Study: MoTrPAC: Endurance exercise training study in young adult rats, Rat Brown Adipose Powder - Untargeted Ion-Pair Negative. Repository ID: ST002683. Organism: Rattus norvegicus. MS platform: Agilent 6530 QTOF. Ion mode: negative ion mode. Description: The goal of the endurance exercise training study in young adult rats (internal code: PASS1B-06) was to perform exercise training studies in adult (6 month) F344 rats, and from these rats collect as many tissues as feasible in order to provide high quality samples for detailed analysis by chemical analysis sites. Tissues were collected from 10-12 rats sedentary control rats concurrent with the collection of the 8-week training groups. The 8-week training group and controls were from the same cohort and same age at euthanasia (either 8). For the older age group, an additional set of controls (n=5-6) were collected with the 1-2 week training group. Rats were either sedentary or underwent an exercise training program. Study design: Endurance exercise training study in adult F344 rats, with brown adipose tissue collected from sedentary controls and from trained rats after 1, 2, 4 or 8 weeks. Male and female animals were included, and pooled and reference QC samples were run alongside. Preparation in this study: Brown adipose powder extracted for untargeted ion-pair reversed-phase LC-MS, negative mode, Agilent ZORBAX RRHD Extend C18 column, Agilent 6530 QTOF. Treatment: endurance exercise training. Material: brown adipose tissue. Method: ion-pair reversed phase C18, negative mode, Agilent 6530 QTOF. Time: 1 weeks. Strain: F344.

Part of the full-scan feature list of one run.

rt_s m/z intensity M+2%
1001 773.517 2.3e3 -
1003 544.280 5.0e3 -
1007 415.324 2.4e3 -
1009 1061.224 3.3e3 -
1009 1146.200 2.7e3 -
1009 633.361 2.6e3 -
1010 721.314 7.8e3 -
1010 806.291 7.1e3 -
1010 891.268 5.8e3 -
1010 976.247 3.6e3 -
1012 369.300 2.7e3 -
1014 126.988 2.6e3 -
1015 577.374 1.0e4 10
1015 613.383 7.9e3 -
1015 610.408 3.8e3 -
1015 484.277 3.3e3 -
1015 662.352 2.7e3 -
1016 848.521 4.0e3 -
1021 359.296 6.6e3 -
1021 1030.465 3.0e3 -
1021 1115.443 2.2e3 -
1021 462.201 2.2e3 -
1022 945.489 6.5e3 23
1022 613.559 5.6e3 20
1022 983.815 4.6e3 -
1022 535.223 3.0e3 -
1022 538.197 2.4e3 -
1023 465.175 8.7e3 38
1023 453.220 7.5e3 -
1023 674.495 7.4e3 -
1023 895.771 6.6e3 17
1023 463.289 5.6e3 -
1023 1029.874 3.8e3 -
1023 1012.862 3.3e3 28
1023 753.523 2.6e3 -
1023 529.274 2.2e3 -
1024 1030.875 3.9e3 -
1024 532.247 3.2e3 -
1024 756.507 3.0e3 -
1027 593.552 7.8e3 -
1027 572.312 3.2e3 -
1028 615.535 6.8e3 -
1028 491.191 2.2e3 -
1029 977.913 8.6e3 34
1029 605.406 5.0e3 -
1029 1011.857 4.4e3 -
1029 619.568 3.8e3 -
1029 476.262 2.7e3 -
1029 641.554 2.3e3 -
1030 668.402 6.8e3 -
1033 580.363 2.4e3 -
1034 410.314 3.8e3 -
1034 878.656 2.5e3 -
1035 945.489 8.7e3 -
1035 409.311 7.9e3 -
1035 1030.467 4.1e3 -
1035 1115.445 2.9e3 -
1036 857.570 2.5e3 -
1037 446.331 5.3e3 -
1038 684.397 6.9e3 -
1038 621.401 4.9e3 -
1038 373.311 2.4e3 -
1038 833.532 2.2e3 -
1040 780.535 5.0e3 -
1040 477.306 3.1e3 -
1042 472.347 9.2e3 -
1044 297.280 1.1e4 -
1045 819.635 2.6e3 -
